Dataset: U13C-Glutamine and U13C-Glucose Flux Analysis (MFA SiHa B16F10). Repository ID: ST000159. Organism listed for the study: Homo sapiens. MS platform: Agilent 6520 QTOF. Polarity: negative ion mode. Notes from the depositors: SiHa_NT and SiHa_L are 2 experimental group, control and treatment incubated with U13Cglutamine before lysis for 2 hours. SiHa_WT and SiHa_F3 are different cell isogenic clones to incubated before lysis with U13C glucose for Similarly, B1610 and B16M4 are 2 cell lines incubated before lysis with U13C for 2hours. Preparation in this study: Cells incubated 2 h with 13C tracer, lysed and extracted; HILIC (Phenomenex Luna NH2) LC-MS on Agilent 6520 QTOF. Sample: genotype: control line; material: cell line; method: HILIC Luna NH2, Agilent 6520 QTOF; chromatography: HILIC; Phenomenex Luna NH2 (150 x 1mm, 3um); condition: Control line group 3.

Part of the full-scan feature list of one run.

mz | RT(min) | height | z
238.898 | 16.25 | 1.1e3 | -
691.017 | 16.27 | 2.9e3 | -
289.038 | 16.27 | 2.1e3 | -
300.044 | 16.27 | 2.1e3 | -
293.959 | 16.27 | 1.6e3 | -
253.014 | 16.27 | 1.5e3 | -
330.979 | 16.27 | 1.5e3 | -
319.044 | 16.27 | 1.4e3 | -
523.047 | 16.28 | 2.8e3 | 1
331.977 | 16.28 | 1.5e3 | -
293.964 | 16.28 | 1.5e3 | -
321.050 | 16.28 | 1.3e3 | -
728.971 | 16.30 | 1.9e3 | -
431.059 | 16.30 | 1.4e3 | -
348.902 | 16.32 | 1.9e3 | -
253.913 | 16.32 | 1.8e3 | -
291.022 | 16.32 | 1.6e3 | -
390.827 | 16.32 | 1.6e3 | -
387.001 | 16.32 | 1.1e3 | -
334.863 | 16.33 | 3.3e3 | -
156.943 | 16.33 | 2.2e3 | -
276.852 | 16.33 | 2.0e3 | -
352.852 | 16.33 | 2.0e3 | -
485.015 | 16.33 | 1.4e3 | -
356.990 | 16.33 | 1.4e3 | -
335.896 | 16.33 | 1.3e3 | -
420.997 | 16.35 | 3.6e3 | -
258.921 | 16.35 | 3.1e3 | -
529.047 | 16.35 | 2.7e3 | -
287.954 | 16.35 | 1.8e3 | -
260.877 | 16.35 | 1.2e3 | -
332.860 | 16.35 | 1.2e3 | -
350.840 | 16.37 | 2.3e3 | -
188.958 | 16.37 | 2.2e3 | -
363.010 | 16.37 | 2.0e3 | -
366.927 | 16.37 | 2.0e3 | -
396.863 | 16.37 | 1.6e3 | -
287.957 | 16.37 | 1.6e3 | -
420.011 | 16.37 | 1.4e3 | -
441.996 | 16.37 | 1.4e3 | -
234.915 | 16.37 | 1.3e3 | -
442.980 | 16.37 | 1.3e3 | -
265.147 | 16.38 | 3.1e3 | -
233.040 | 16.38 | 1.3e3 | -
408.027 | 16.38 | 1.2e3 | -
327.052 | 16.40 | 2.7e3 | -
296.058 | 16.40 | 2.6e3 | -
270.932 | 16.40 | 2.3e3 | -
338.065 | 16.40 | 1.9e3 | -
214.923 | 16.40 | 1.7e3 | -
346.837 | 16.40 | 1.4e3 | -
192.957 | 16.40 | 1.4e3 | -
386.028 | 16.40 | 1.3e3 | -
482.101 | 16.42 | 3.9e3 | 1
406.026 | 16.42 | 3.9e3 | -
444.021 | 16.42 | 3.2e3 | -
344.029 | 16.42 | 3.0e3 | -
331.054 | 16.42 | 2.4e3 | -
275.096 | 16.42 | 2.1e3 | 1
266.940 | 16.42 | 2.1e3 | -
270.879 | 16.42 | 1.9e3 | -
308.880 | 16.42 | 1.8e3 | -
483.998 | 16.42 | 1.5e3 | -
349.057 | 16.42 | 1.3e3 | -
382.104 | 16.42 | 1.2e3 | -
309.077 | 16.42 | 1.2e3 | -
196.918 | 16.42 | 1.1e3 | -
277.098 | 16.42 | 1.1e3 | -
407.023 | 16.42 | 1.1e3 | -
343.017 | 16.42 | 1.1e3 | -
502.004 | 16.43 | 2.7e3 | -
428.030 | 16.43 | 1.2e3 | -
138.979 | 16.43 | 1.1e3 | -
350.844 | 16.45 | 2.2e3 | -
122.026 | 16.45 | 2.1e3 | -
145.015 | 16.45 | 1.9e3 | -
326.040 | 16.45 | 1.6e3 | -
466.002 | 16.45 | 1.6e3 | -
236.024 | 16.45 | 1.6e3 | -
373.090 | 16.45 | 1.4e3 | -
481.981 | 16.45 | 1.4e3 | -
429.048 | 16.45 | 1.3e3 | -
360.000 | 16.45 | 1.1e3 | -
330.867 | 16.47 | 2.0e3 | -
366.996 | 16.47 | 1.6e3 | -
143.045 | 16.47 | 1.2e3 | -
503.976 | 16.47 | 1.1e3 | -
195.034 | 16.47 | 1.1e3 | -
345.012 | 16.48 | 3.7e3 | -
360.987 | 16.48 | 2.8e3 | -
208.935 | 16.48 | 1.8e3 | -
177.034 | 16.48 | 1.7e3 | -
150.936 | 16.48 | 1.6e3 | -
210.999 | 16.48 | 1.4e3 | -
196.914 | 16.48 | 1.2e3 | -
156.990 | 16.50 | 1.5e3 | -
252.885 | 16.50 | 1.4e3 | -
360.984 | 16.52 | 3.3e3 | -
238.893 | 16.52 | 1.2e3 | -
366.010 | 16.53 | 2.1e3 | -
285.097 | 16.55 | 1.7e3 | -
382.975 | 16.55 | 1.5e3 | -
349.063 | 16.55 | 1.2e3 | -
196.911 | 16.57 | 1.7e3 | -
134.047 | 16.58 | 2.6e3 | -
186.974 | 16.58 | 1.2e3 | -
193.057 | 16.58 | 1.2e3 | -
233.045 | 16.60 | 1.7e3 | -
240.874 | 16.60 | 1.5e3 | -
350.048 | 16.60 | 1.4e3 | -
294.887 | 16.60 | 1.3e3 | -
112.938 | 16.60 | 1.2e3 | -
369.035 | 16.60 | 1.1e3 | -
235.180 | 16.60 | 1.1e3 | -
254.891 | 16.62 | 1.6e3 | -
444.006 | 16.62 | 1.1e3 | -
447.274 | 16.62 | 1.1e3 | -
270.930 | 16.63 | 2.0e3 | -
208.070 | 16.63 | 1.3e3 | -
214.912 | 16.65 | 1.9e3 | -
332.858 | 16.65 | 1.2e3 | -
204.913 | 16.67 | 3.9e3 | -
275.106 | 16.67 | 1.4e3 | -
254.886 | 16.68 | 1.9e3 | -
254.958 | 16.68 | 1.7e3 | -
601.322 | 16.68 | 1.4e3 | -
405.159 | 16.68 | 1.3e3 | 1
188.935 | 16.70 | 2.1e3 | -
150.943 | 16.70 | 1.7e3 | -
610.082 | 16.70 | 1.4e3 | -
416.269 | 16.70 | 1.3e3 | 1
381.985 | 16.70 | 1.1e3 | -
253.022 | 16.73 | 1.7e3 | -
587.304 | 16.73 | 1.1e3 | -
253.019 | 16.75 | 1.5e3 | -
230.858 | 16.75 | 1.5e3 | -
588.074 | 16.75 | 1.5e3 | -
308.835 | 16.77 | 1.3e3 | -
348.840 | 16.77 | 1.2e3 | -
156.947 | 16.78 | 3.9e3 | -
236.866 | 16.78 | 2.1e3 | -
270.929 | 16.78 | 1.8e3 | -
709.039 | 16.78 | 1.7e3 | -
140.938 | 16.78 | 1.7e3 | -
196.993 | 16.78 | 1.4e3 | -
155.062 | 16.78 | 1.1e3 | -
192.953 | 16.80 | 2.2e3 | -
693.064 | 16.80 | 1.8e3 | -
689.054 | 16.80 | 1.2e3 | -
651.099 | 16.82 | 2.8e3 | 1
673.082 | 16.82 | 1.3e3 | -
672.083 | 16.82 | 1.2e3 | -
655.108 | 16.83 | 2.1e3 | 1
188.936 | 16.83 | 1.3e3 | -
193.051 | 16.83 | 1.2e3 | -
192.070 | 16.83 | 1.1e3 | -
687.055 | 16.85 | 2.4e3 | 1
806.988 | 16.85 | 1.5e3 | -
208.934 | 16.87 | 2.1e3 | -
615.150 | 16.87 | 2.0e3 | -
370.849 | 16.88 | 1.6e3 | -
177.029 | 16.88 | 1.5e3 | -
288.912 | 16.88 | 1.2e3 | -
143.046 | 16.90 | 1.3e3 | -
286.911 | 16.92 | 2.3e3 | -
304.061 | 16.92 | 2.0e3 | -
134.970 | 16.92 | 1.6e3 | -
338.050 | 16.92 | 1.5e3 | -
309.082 | 16.92 | 1.3e3 | -
332.852 | 16.95 | 2.0e3 | -
195.032 | 16.95 | 1.9e3 | -
769.058 | 16.95 | 1.3e3 | -
128.036 | 16.95 | 1.2e3 | -
274.885 | 16.97 | 3.7e3 | -
250.860 | 16.97 | 1.6e3 | -
414.813 | 16.97 | 1.1e3 | -
115.050 | 16.97 | 1.1e3 | -
370.020 | 16.98 | 2.7e3 | -
806.993 | 16.98 | 1.8e3 | -
291.032 | 17.00 | 3.2e3 | -
310.897 | 17.00 | 2.7e3 | -
334.868 | 17.00 | 2.1e3 | -
436.969 | 17.00 | 1.3e3 | 1
291.030 | 17.02 | 3.3e3 | -
118.952 | 17.02 | 2.0e3 | -
276.881 | 17.02 | 1.9e3 | -
396.855 | 17.02 | 1.8e3 | -
178.972 | 17.02 | 1.6e3 | -
394.832 | 17.02 | 1.2e3 | -
175.947 | 17.03 | 2.9e3 | -
258.915 | 17.03 | 2.1e3 | -
529.046 | 17.03 | 1.3e3 | -
434.819 | 17.03 | 1.2e3 | -
398.847 | 17.03 | 1.2e3 | -
432.821 | 17.05 | 1.9e3 | -
408.872 | 17.05 | 1.9e3 | -
510.771 | 17.05 | 1.4e3 | -
295.878 | 17.05 | 1.4e3 | -
193.054 | 17.05 | 1.3e3 | -
390.855 | 17.07 | 3.9e3 | -
235.913 | 17.07 | 2.8e3 | -
354.853 | 17.07 | 2.6e3 | -
338.887 | 17.07 | 2.4e3 | 1
370.845 | 17.07 | 2.3e3 | -
296.870 | 17.07 | 2.1e3 | -
412.822 | 17.07 | 2.1e3 | -
432.815 | 17.07 | 2.0e3 | -
488.787 | 17.07 | 1.7e3 | -
530.750 | 17.07 | 1.3e3 | -
508.750 | 17.07 | 1.1e3 | -
494.791 | 17.07 | 1.1e3 | -
256.893 | 17.08 | 3.8e3 | -
392.829 | 17.08 | 2.5e3 | -
178.890 | 17.08 | 2.2e3 | -
472.811 | 17.08 | 1.7e3 | -
430.804 | 17.08 | 1.4e3 | -
492.779 | 17.08 | 1.2e3 | -
452.802 | 17.08 | 1.2e3 | -
374.844 | 17.10 | 2.6e3 | -
450.825 | 17.10 | 2.1e3 | -
468.839 | 17.10 | 1.5e3 | -
376.843 | 17.10 | 1.3e3 | -
298.872 | 17.12 | 1.3e3 | -
234.030 | 17.12 | 1.2e3 | -
368.833 | 17.13 | 3.2e3 | -
290.876 | 17.13 | 2.7e3 | -
261.074 | 17.13 | 2.1e3 | 1
374.836 | 17.13 | 2.0e3 | -
275.095 | 17.13 | 1.5e3 | -
178.892 | 17.15 | 3.2e3 | -
230.912 | 17.15 | 2.6e3 | -
408.801 | 17.15 | 2.2e3 | -
396.850 | 17.15 | 1.7e3 | -
298.878 | 17.15 | 1.2e3 | -
508.762 | 17.15 | 1.1e3 | -
134.926 | 17.17 | 2.7e3 | -
370.832 | 17.17 | 2.2e3 | -
229.046 | 17.17 | 2.2e3 | -
430.794 | 17.17 | 1.3e3 | -
410.810 | 17.18 | 1.9e3 | -
448.785 | 17.18 | 1.3e3 | -
432.807 | 17.18 | 1.2e3 | -
452.794 | 17.18 | 1.1e3 | -
548.724 | 17.18 | 1.1e3 | -
214.926 | 17.20 | 3.2e3 | -
428.817 | 17.22 | 1.9e3 | -
346.845 | 17.22 | 1.9e3 | -
296.857 | 17.22 | 1.4e3 | -
212.908 | 17.23 | 3.4e3 | -
330.878 | 17.23 | 2.6e3 | -
348.846 | 17.23 | 1.7e3 | -
193.053 | 17.23 | 1.3e3 | -
250.864 | 17.25 | 1.8e3 | -
348.840 | 17.25 | 1.6e3 | -
388.801 | 17.25 | 1.2e3 | -
386.796 | 17.25 | 1.1e3 | -
254.957 | 17.27 | 1.9e3 | -
328.835 | 17.27 | 1.6e3 | -
160.892 | 17.27 | 1.2e3 | -
134.895 | 17.30 | 2.1e3 | -
216.874 | 17.30 | 1.4e3 | -
117.026 | 17.30 | 1.1e3 | -
406.807 | 17.32 | 1.3e3 | -
275.880 | 17.32 | 1.2e3 | -
330.882 | 17.33 | 2.3e3 | -
211.912 | 17.33 | 1.1e3 | -
236.948 | 17.35 | 1.8e3 | -
363.052 | 17.35 | 1.2e3 | -
400.007 | 17.37 | 1.4e3 | -
405.020 | 17.37 | 1.1e3 | -
1001.918 | 17.38 | 1.8e3 | -
254.960 | 17.38 | 1.8e3 | -
250.869 | 17.38 | 1.4e3 | -
193.907 | 17.38 | 1.2e3 | -
310.006 | 17.38 | 1.1e3 | -
316.878 | 17.38 | 1.1e3 | -
344.032 | 17.40 | 2.3e3 | -
325.007 | 17.40 | 1.3e3 | -
346.847 | 17.40 | 1.1e3 | -
192.948 | 17.42 | 3.4e3 | -
290.865 | 17.42 | 1.3e3 | -
314.925 | 17.42 | 1.2e3 | -
384.031 | 17.42 | 1.1e3 | -
230.909 | 17.43 | 2.0e3 | -
271.883 | 17.43 | 1.2e3 | -
211.077 | 17.43 | 1.1e3 | -
254.886 | 17.48 | 2.7e3 | -
254.956 | 17.48 | 1.9e3 | -
256.887 | 17.48 | 1.2e3 | -
271.095 | 17.50 | 1.7e3 | -
289.065 | 17.50 | 1.3e3 | -
285.099 | 17.52 | 1.5e3 | -
370.842 | 17.53 | 1.3e3 | -
983.001 | 17.55 | 1.8e3 | -
352.055 | 17.55 | 1.6e3 | -
253.019 | 17.55 | 1.5e3 | -
275.103 | 17.55 | 1.1e3 | -
342.824 | 17.57 | 1.1e3 | -
270.929 | 17.58 | 3.2e3 | -
234.920 | 17.58 | 2.8e3 | -
347.040 | 17.58 | 2.4e3 | -
685.201 | 17.62 | 2.9e3 | 1
263.014 | 17.62 | 1.4e3 | -
211.081 | 17.62 | 1.2e3 | -
134.971 | 17.63 | 2.0e3 | -
134.935 | 17.63 | 1.6e3 | -
211.914 | 17.63 | 1.4e3 | -
308.077 | 17.63 | 1.3e3 | -
806.992 | 17.65 | 1.5e3 | -
271.098 | 17.65 | 1.4e3 | -
122.969 | 17.65 | 1.2e3 | -
192.952 | 17.67 | 3.3e3 | -
254.879 | 17.67 | 3.0e3 | -
249.017 | 17.67 | 1.8e3 | -
294.880 | 17.67 | 1.7e3 | -
285.096 | 17.67 | 1.5e3 | -
271.877 | 17.67 | 1.5e3 | -
285.048 | 17.67 | 1.2e3 | -
416.269 | 17.68 | 1.5e3 | 1
202.053 | 17.68 | 1.1e3 | -
337.900 | 17.70 | 1.2e3 | -
310.896 | 17.72 | 2.5e3 | -
222.886 | 17.72 | 1.4e3 | -
778.143 | 17.75 | 1.1e3 | -
275.108 | 17.77 | 1.2e3 | -
253.021 | 17.78 | 1.8e3 | -
348.835 | 17.78 | 1.8e3 | -
422.089 | 17.78 | 1.4e3 | -
233.042 | 17.78 | 1.3e3 | -
249.020 | 17.80 | 1.9e3 | -
208.070 | 17.80 | 1.3e3 | -
740.187 | 17.82 | 2.2e3 | 1
317.967 | 17.82 | 1.9e3 | -
177.037 | 17.82 | 1.5e3 | -
276.858 | 17.83 | 2.0e3 | -
369.590 | 17.83 | 1.6e3 | 1
192.067 | 17.83 | 1.5e3 | -
285.044 | 17.83 | 1.2e3 | -
140.938 | 17.85 | 1.4e3 | -
285.101 | 17.85 | 1.4e3 | -
326.842 | 17.85 | 1.3e3 | -
216.018 | 17.85 | 1.2e3 | -
368.829 | 17.85 | 1.1e3 | -
333.939 | 17.87 | 3.3e3 | -
271.880 | 17.87 | 1.7e3 | -
332.859 | 17.88 | 1.8e3 | -
294.877 | 17.88 | 1.6e3 | -
233.045 | 17.88 | 1.5e3 | -
402.994 | 17.90 | 2.1e3 | -
579.026 | 17.92 | 3.4e3 | 1
197.038 | 17.92 | 3.2e3 | -
585.046 | 17.92 | 2.2e3 | -
348.840 | 17.92 | 1.7e3 | -
616.982 | 17.92 | 1.2e3 | -
60.994 | 17.92 | 1.2e3 | -
156.987 | 17.93 | 2.7e3 | -
742.067 | 17.93 | 2.3e3 | -
115.023 | 17.93 | 2.0e3 | -
294.989 | 17.93 | 1.3e3 | -
112.013 | 17.95 | 2.0e3 | -
228.976 | 17.95 | 1.4e3 | -
211.077 | 17.95 | 1.3e3 | -
176.924 | 17.97 | 2.3e3 | -
263.013 | 17.97 | 1.5e3 | -
275.011 | 17.97 | 1.5e3 | -
294.883 | 17.97 | 1.5e3 | -
230.982 | 17.97 | 1.4e3 | -
252.863 | 17.97 | 1.1e3 | -
192.952 | 17.98 | 3.5e3 | -
113.016 | 17.98 | 2.7e3 | -
310.898 | 17.98 | 2.5e3 | -
177.033 | 17.98 | 1.8e3 | -
271.095 | 17.98 | 1.3e3 | -
780.026 | 17.98 | 1.2e3 | -
114.020 | 18.00 | 2.1e3 | -
111.009 | 18.02 | 2.4e3 | -
235.182 | 18.02 | 1.2e3 | -
131.028 | 18.02 | 1.1e3 | -
143.107 | 18.03 | 1.1e3 | -
270.931 | 18.07 | 3.4e3 | -
330.897 | 18.07 | 2.1e3 | -
238.861 | 18.07 | 1.3e3 | -
261.127 | 18.07 | 1.1e3 | -
211.913 | 18.08 | 1.6e3 | -
146.030 | 18.08 | 1.2e3 | -
276.861 | 18.10 | 1.5e3 | -
129.020 | 18.10 | 1.3e3 | -
195.909 | 18.12 | 2.8e3 | -
252.861 | 18.12 | 1.3e3 | -
155.061 | 18.13 | 1.2e3 | -
170.892 | 18.13 | 1.2e3 | -
332.855 | 18.15 | 1.7e3 | -
250.867 | 18.15 | 1.7e3 | -
255.233 | 18.15 | 1.4e3 | -
230.858 | 18.17 | 3.2e3 | -
230.909 | 18.17 | 1.7e3 | -
211.074 | 18.17 | 1.2e3 | -
230.860 | 18.20 | 3.4e3 | -
263.012 | 18.22 | 1.6e3 | -
192.069 | 18.23 | 1.5e3 | -
